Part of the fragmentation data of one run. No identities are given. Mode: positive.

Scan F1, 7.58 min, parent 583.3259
++++ [over 60%] at m/z 565.328.
+++ [25 to 60%] at m/z 341.308,416.203.
++ [5 to 25%] at m/z 478.281,551.516.
+ [up to 5%] at m/z 255.227,256.240,311.287,417.325,432.256,442.356,452.713,481.862,507.484,525.281,526.225,547.550,566.317.

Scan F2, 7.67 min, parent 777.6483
++++ [over 60%] at m/z 332.295.
++ [5 to 25%] at m/z 207.824,323.135,510.276,528.792,544.318,556.025,596.371,599.866,677.517,714.990,718.682,719.395,746.165,759.358.
+ [up to 5%] at m/z 437.886,592.431,760.873.

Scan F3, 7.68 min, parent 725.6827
++++ [over 60%] at m/z 283.243,332.354,333.406,708.678.
+++ [25 to 60%] at m/z 334.403,597.670,707.747.
++ [5 to 25%] at m/z 223.030,255.222,256.177,415.423,531.838,631.779,663.828,666.017,671.620,687.335,716.805.

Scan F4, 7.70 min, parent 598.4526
++++ [over 60%] at m/z 581.488.
+++ [25 to 60%] at m/z 255.258.
++ [5 to 25%] at m/z 580.814.
+ [up to 5%] at m/z 387.363.

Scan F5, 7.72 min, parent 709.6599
++++ [over 60%] at m/z 653.058,665.359,673.568,683.089,691.598,692.538.
+++ [25 to 60%] at m/z 573.463,597.710,606.372,658.004,686.106,693.215.
++ [5 to 25%] at m/z 219.196,283.149,347.310,444.376,544.513,671.278.

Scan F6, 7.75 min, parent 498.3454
++++ [over 60%] at m/z 104.107,184.074,498.348.
+++ [25 to 60%] at m/z 185.078,186.079.
++ [5 to 25%] at m/z 105.110,480.337.
+ [up to 5%] at m/z 106.111,130.086,199.968,245.223,259.115,260.116,295.208,299.308,314.278,315.281,333.325.

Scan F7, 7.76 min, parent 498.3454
++++ [over 60%] at m/z 480.312.
++ [5 to 25%] at m/z 104.044,183.991,185.012,185.973,478.314,479.352.
+ [up to 5%] at m/z 104.999,245.133,299.331,481.392.

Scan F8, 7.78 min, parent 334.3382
++++ [over 60%] at m/z 91.113.
+++ [25 to 60%] at m/z 92.083.

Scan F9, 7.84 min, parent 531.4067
++++ [over 60%] at m/z 513.437.
+++ [25 to 60%] at m/z 184.054.
++ [5 to 25%] at m/z 185.050,186.056,512.477.
+ [up to 5%] at m/z 511.493,514.147.

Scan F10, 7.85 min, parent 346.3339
++++ [over 60%] at m/z 254.250,272.252.
++ [5 to 25%] at m/z 81.072,83.112,90.128,97.083,111.129,121.040,123.102,135.052,136.083,149.095,158.188,172.208,179.809,242.264,253.159,271.286.

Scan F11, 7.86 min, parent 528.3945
++++ [over 60%] at m/z 184.074.
+++ [25 to 60%] at m/z 104.107,528.396.
++ [5 to 25%] at m/z 510.384.
+ [up to 5%] at m/z 258.111,332.342,345.327.

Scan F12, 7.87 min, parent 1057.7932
++++ [over 60%] at m/z 184.074,529.402.
+++ [25 to 60%] at m/z 104.107.
++ [5 to 25%] at m/z 511.391.
+ [up to 5%] at m/z 258.112,346.335,528.396,530.405,543.418.

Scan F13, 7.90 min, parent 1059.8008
++++ [over 60%] at m/z 104.107,184.074,530.405.
+++ [25 to 60%] at m/z 529.401,531.408.
++ [5 to 25%] at m/z 105.111,185.078,186.079,511.391,512.395,513.398.
+ [up to 5%] at m/z 125.000,258.111,346.332,347.339,544.422.

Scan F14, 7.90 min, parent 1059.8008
++++ [over 60%] at m/z 529.373,530.348.
+++ [25 to 60%] at m/z 531.345,633.442.
++ [5 to 25%] at m/z 511.329,512.323,543.411,544.393,632.437,634.491.
+ [up to 5%] at m/z 513.362,545.368,999.746,1000.763.

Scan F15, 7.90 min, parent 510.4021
++++ [over 60%] at m/z 255.233.
+++ [25 to 60%] at m/z 452.317.
++ [5 to 25%] at m/z 125.000,163.016,181.027,184.074,451.310.
+ [up to 5%] at m/z 133.086,272.299,316.324.

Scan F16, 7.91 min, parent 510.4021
++++ [over 60%] at m/z 452.367.
+++ [25 to 60%] at m/z 493.341.
++ [5 to 25%] at m/z 255.237,451.411.
+ [up to 5%] at m/z 162.988.

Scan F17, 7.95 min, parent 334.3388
++++ [over 60%] at m/z 241.278.
+++ [25 to 60%] at m/z 240.291.
++ [5 to 25%] at m/z 91.056,92.046.

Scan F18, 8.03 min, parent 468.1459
++++ [over 60%] at m/z 364.109,451.342.
+++ [25 to 60%] at m/z 450.337.
++ [5 to 25%] at m/z 378.323,379.377,425.307,449.235.
+ [up to 5%] at m/z 105.085,255.178,256.254,257.221,283.132,327.278,347.418,368.434,369.401,390.170,395.468.

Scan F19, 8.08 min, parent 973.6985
++++ [over 60%] at m/z 487.301.
++ [5 to 25%] at m/z 346.265,469.293,486.371.
+ [up to 5%] at m/z 468.518,488.291.

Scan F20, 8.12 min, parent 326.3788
++++ [over 60%] at m/z 308.291.
+++ [25 to 60%] at m/z 309.313.
++ [5 to 25%] at m/z 158.061,242.281,280.285,284.309.
+ [up to 5%] at m/z 147.080,155.144,184.216,235.194,241.194,244.250,252.144,253.239,256.231,263.214,285.128,296.240.

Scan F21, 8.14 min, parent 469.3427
++++ [over 60%] at m/z 105.070,155.011,469.344.
+++ [25 to 60%] at m/z 272.298,315.340,364.084,365.087.
++ [5 to 25%] at m/z 106.073,156.017,254.287,308.296,309.300,346.335,379.334,380.336,426.299.
+ [up to 5%] at m/z 98.984,198.053.

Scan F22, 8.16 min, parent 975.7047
++++ [over 60%] at m/z 487.342,488.365,489.370.
++ [5 to 25%] at m/z 346.425,347.400,469.441,470.371,471.401,957.613,958.769.
+ [up to 5%] at m/z 228.189,371.257,408.487,426.351,468.813,929.625,936.121,949.469.

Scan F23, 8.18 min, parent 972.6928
++++ [over 60%] at m/z 486.258,487.269.
++ [5 to 25%] at m/z 345.250,346.361,468.283,469.307,911.559.
+ [up to 5%] at m/z 256.001,315.362,431.481,488.190,582.928,585.287,791.608,864.489,895.715,953.010,954.907.

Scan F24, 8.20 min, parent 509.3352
++++ [over 60%] at m/z 448.279,466.303.
++ [5 to 25%] at m/z 491.344.
+ [up to 5%] at m/z 386.398,447.501,449.013,453.312,465.403,490.527.

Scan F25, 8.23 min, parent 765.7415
++++ [over 60%] at m/z 227.091,750.291.
+++ [25 to 60%] at m/z 479.190,722.313,723.401,727.280,742.027.
++ [5 to 25%] at m/z 309.130,403.399,450.203,495.459,544.419,623.385,645.508,694.447,697.672,747.221,747.967.

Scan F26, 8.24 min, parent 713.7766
++++ [over 60%] at m/z 614.340,620.403,652.206.
+++ [25 to 60%] at m/z 434.325,596.421,670.487.

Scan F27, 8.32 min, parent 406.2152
++++ [over 60%] at m/z 256.183.
+++ [25 to 60%] at m/z 100.083,255.193.
++ [5 to 25%] at m/z 328.256,388.383,391.245.
+ [up to 5%] at m/z 222.001,276.205,287.237,301.206,307.310,320.204,327.195,360.249,364.872,371.412,389.325,390.028.

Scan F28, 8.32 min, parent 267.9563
++++ [over 60%] at m/z 190.216,218.029.

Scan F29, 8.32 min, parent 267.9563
++++ [over 60%] at m/z 249.169,251.234.
+++ [25 to 60%] at m/z 133.144,142.167,186.166,197.224,211.220,223.197,225.247,226.285,240.260.
++ [5 to 25%] at m/z 100.931,105.130,181.082,182.995,209.171,219.888,226.958.

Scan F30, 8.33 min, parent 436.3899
++++ [over 60%] at m/z 436.393.
+++ [25 to 60%] at m/z 335.317.
++ [5 to 25%] at m/z 336.307.
+ [up to 5%] at m/z 100.094,126.027,243.098,322.174,323.294,324.273,348.337,349.338,362.290,400.357,404.432,405.366,406.499,418.303,419.265.

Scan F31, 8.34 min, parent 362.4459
++++ [over 60%] at m/z 112.113,327.372.
+++ [25 to 60%] at m/z 97.999,99.896,107.108,115.114,149.847,190.100,190.919,197.883,225.899,227.829,281.259,321.230,349.705,354.236.

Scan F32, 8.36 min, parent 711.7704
++++ [over 60%] at m/z 326.380,693.643.
+++ [25 to 60%] at m/z 407.884,672.696,673.492.
++ [5 to 25%] at m/z 255.237,327.182,349.045,351.409,370.435,450.418,461.267,534.179,590.875,613.175,631.585,659.490,694.637.

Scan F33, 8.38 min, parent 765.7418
++++ [over 60%] at m/z 740.251,748.281.
+++ [25 to 60%] at m/z 544.698,600.034,623.573,625.031,640.165,659.601,668.187,671.391,673.808,704.545,708.488,713.974,722.317,727.182,745.468.
++ [5 to 25%] at m/z 454.478.

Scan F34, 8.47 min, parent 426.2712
++++ [over 60%] at m/z 302.142,303.158.
+++ [25 to 60%] at m/z 226.085,227.104.
++ [5 to 25%] at m/z 105.093,106.097,225.062,301.135,330.307,331.147,352.412.
+ [up to 5%] at m/z 282.307,327.273,329.298,351.395,367.369,408.180,409.356.

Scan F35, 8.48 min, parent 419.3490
++++ [over 60%] at m/z 401.436.
++ [5 to 25%] at m/z 266.264,275.218,321.376,337.178,341.321,347.870,355.422,357.357,359.366,374.018,377.366,383.253,384.078,387.280,391.482,400.738,402.293.

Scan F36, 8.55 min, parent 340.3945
++++ [over 60%] at m/z 186.204.
+++ [25 to 60%] at m/z 284.203,294.327,295.283,312.237,322.347.
++ [5 to 25%] at m/z 209.098,210.197,228.092,237.018,266.292,280.290,283.070,306.364,323.292.
+ [up to 5%] at m/z 227.260,256.250,313.206.

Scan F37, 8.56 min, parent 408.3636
++++ [over 60%] at m/z 316.342.
++ [5 to 25%] at m/z 181.067,240.263.
+ [up to 5%] at m/z 91.083,134.105,226.232,307.355,390.219,392.223,393.243.

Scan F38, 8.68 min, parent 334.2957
++++ [over 60%] at m/z 91.054,241.273.
+++ [25 to 60%] at m/z 240.270.
++ [5 to 25%] at m/z 92.058,242.275.

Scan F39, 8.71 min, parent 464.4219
++++ [over 60%] at m/z 446.285.
+++ [25 to 60%] at m/z 255.181,310.252,361.169.
++ [5 to 25%] at m/z 129.991,447.290.
+ [up to 5%] at m/z 292.298,359.853,391.388,402.195,403.311,421.216,445.223.

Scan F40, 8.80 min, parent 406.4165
++++ [over 60%] at m/z 335.334,389.253.
+++ [25 to 60%] at m/z 255.206.
++ [5 to 25%] at m/z 301.180,328.159,388.313,391.191.
+ [up to 5%] at m/z 100.027,289.279,313.168,327.224,334.366,350.253,361.350,364.088,365.062,368.138,387.134.

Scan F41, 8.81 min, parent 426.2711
++++ [over 60%] at m/z 302.141,303.121.
+++ [25 to 60%] at m/z 226.102.
++ [5 to 25%] at m/z 105.010,106.030,225.071,227.080,301.182,331.156,408.329.
+ [up to 5%] at m/z 308.281,330.175,352.377,354.353,366.301,385.242,407.333,409.413.

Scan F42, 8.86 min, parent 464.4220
++++ [over 60%] at m/z 446.297,464.420.
+++ [25 to 60%] at m/z 310.294.
++ [5 to 25%] at m/z 130.008.
+ [up to 5%] at m/z 173.038,292.250,390.311,421.377.

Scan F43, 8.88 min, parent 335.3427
++++ [over 60%] at m/z 316.336,317.240.
+++ [25 to 60%] at m/z 285.245.
++ [5 to 25%] at m/z 85.012,120.985,149.033,151.106,153.080,175.130,193.179,233.098,273.307,279.183,289.168,290.309,291.271,299.294,318.270.

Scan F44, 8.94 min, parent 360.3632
++++ [over 60%] at m/z 343.303.
+++ [25 to 60%] at m/z 268.311.
++ [5 to 25%] at m/z 91.066.
+ [up to 5%] at m/z 119.108,150.147,192.138,240.229,261.112,274.283,277.266,278.163,286.338,324.293,325.265,328.345,332.376.

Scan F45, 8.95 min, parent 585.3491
++++ [over 60%] at m/z 418.221.
+++ [25 to 60%] at m/z 313.154,329.211,386.259,568.411.
++ [5 to 25%] at m/z 137.953,271.023,295.173,311.192,372.163,400.244,417.214,434.374,479.351,482.578,527.400,566.495,567.390.

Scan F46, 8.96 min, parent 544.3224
++++ [over 60%] at m/z 391.196,526.197.
++ [5 to 25%] at m/z 283.299,403.169,459.301,486.490,509.418,527.271,535.881.
+ [up to 5%] at m/z 225.138,327.280,377.375,438.364,483.324,485.303,508.402,524.834,536.584.

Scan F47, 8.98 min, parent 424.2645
++++ [over 60%] at m/z 301.164.
+++ [25 to 60%] at m/z 225.113,406.417.
++ [5 to 25%] at m/z 105.067,329.193.
+ [up to 5%] at m/z 407.480.

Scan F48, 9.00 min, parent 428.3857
++++ [over 60%] at m/z 130.001,175.047.
+++ [25 to 60%] at m/z 254.199,369.238.
++ [5 to 25%] at m/z 121.015,267.192,282.178,308.257,410.321,411.291.
+ [up to 5%] at m/z 227.145,246.203,309.292,368.318,377.265,383.288,396.425,409.446.

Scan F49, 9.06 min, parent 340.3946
++++ [over 60%] at m/z 258.944,340.398.
+++ [25 to 60%] at m/z 206.105,322.251.
++ [5 to 25%] at m/z 158.105,247.027,265.260,279.221,280.239,295.278,306.318,308.336.
+ [up to 5%] at m/z 95.016,136.026,256.224,281.275,297.157,323.114.

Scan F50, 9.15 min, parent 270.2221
++++ [over 60%] at m/z 252.146,253.168.
+++ [25 to 60%] at m/z 226.100,228.181.
++ [5 to 25%] at m/z 82.094,95.067,111.061,166.127,188.107,193.188,200.115,210.008,211.170,211.975,217.203,223.177,235.289,242.003.

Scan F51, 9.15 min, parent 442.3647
++++ [over 60%] at m/z 425.193.
+++ [25 to 60%] at m/z 343.284,382.161,400.995,424.337.
++ [5 to 25%] at m/z 98.999,308.307,341.068,353.363,383.277,384.252,398.363,399.400,410.325,414.234,423.383.
+ [up to 5%] at m/z 277.160,327.244.

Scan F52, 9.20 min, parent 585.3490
++++ [over 60%] at m/z 568.368.
+++ [25 to 60%] at m/z 311.341,567.419.
++ [5 to 25%] at m/z 303.278,371.232,372.223,416.276,418.405,459.194,479.521,483.201,491.262,527.373,545.688,566.264,569.048,576.961.
+ [up to 5%] at m/z 329.217.

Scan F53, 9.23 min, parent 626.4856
++++ [over 60%] at m/z 609.720.
+++ [25 to 60%] at m/z 283.221.
++ [5 to 25%] at m/z 608.867.
+ [up to 5%] at m/z 415.326,607.670.

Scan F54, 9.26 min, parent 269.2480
++++ [over 60%] at m/z 269.248.
+++ [25 to 60%] at m/z 268.207.
++ [5 to 25%] at m/z 268.301,269.210.
+ [up to 5%] at m/z 268.113,268.262,269.036,269.115,269.190,269.303.

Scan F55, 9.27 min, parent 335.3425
++++ [over 60%] at m/z 317.180.
+++ [25 to 60%] at m/z 189.126,233.213.
++ [5 to 25%] at m/z 133.067,149.062,181.139,195.198,221.167,229.293,239.115,246.907,251.132,273.232,285.218,293.231,299.226,307.149,318.193.

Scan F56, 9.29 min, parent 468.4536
++++ [over 60%] at m/z 369.342,379.326.
+++ [25 to 60%] at m/z 100.115.
++ [5 to 25%] at m/z 395.319.
+ [up to 5%] at m/z 161.142,364.045,425.415,436.411,440.451,450.357,451.381.

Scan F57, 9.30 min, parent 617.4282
++++ [over 60%] at m/z 617.422.
+++ [25 to 60%] at m/z 184.074,521.146,585.404.
++ [5 to 25%] at m/z 100.118,104.107,107.949,201.146,307.297,492.675,517.569,534.704,569.119.

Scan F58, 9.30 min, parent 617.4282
++++ [over 60%] at m/z 585.305,598.474.
+++ [25 to 60%] at m/z 599.575.
++ [5 to 25%] at m/z 255.266,272.155,279.219,280.280,305.206,317.278,346.331,379.278,406.390,516.428,547.896,559.430,581.360,591.480,600.611.

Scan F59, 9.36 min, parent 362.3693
++++ [over 60%] at m/z 91.098.
+++ [25 to 60%] at m/z 92.077,270.268.
+ [up to 5%] at m/z 136.160.

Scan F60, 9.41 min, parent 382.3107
++++ [over 60%] at m/z 99.060,300.216,353.345.
+++ [25 to 60%] at m/z 354.362,363.364,364.342.
++ [5 to 25%] at m/z 159.166.
+ [up to 5%] at m/z 117.148,133.088,173.106,255.307,282.224,308.302,309.260,322.293,336.410,362.674,365.425.

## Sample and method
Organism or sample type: Homo sapiens
Mass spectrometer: LTQ Orbitrap Velos
Study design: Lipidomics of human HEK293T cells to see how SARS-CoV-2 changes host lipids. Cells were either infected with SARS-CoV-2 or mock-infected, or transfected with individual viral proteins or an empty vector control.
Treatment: SARS-CoV-2 infection (USA-WA1/2020)
Strain: HEK293T-ACE2
Material: cells
Title: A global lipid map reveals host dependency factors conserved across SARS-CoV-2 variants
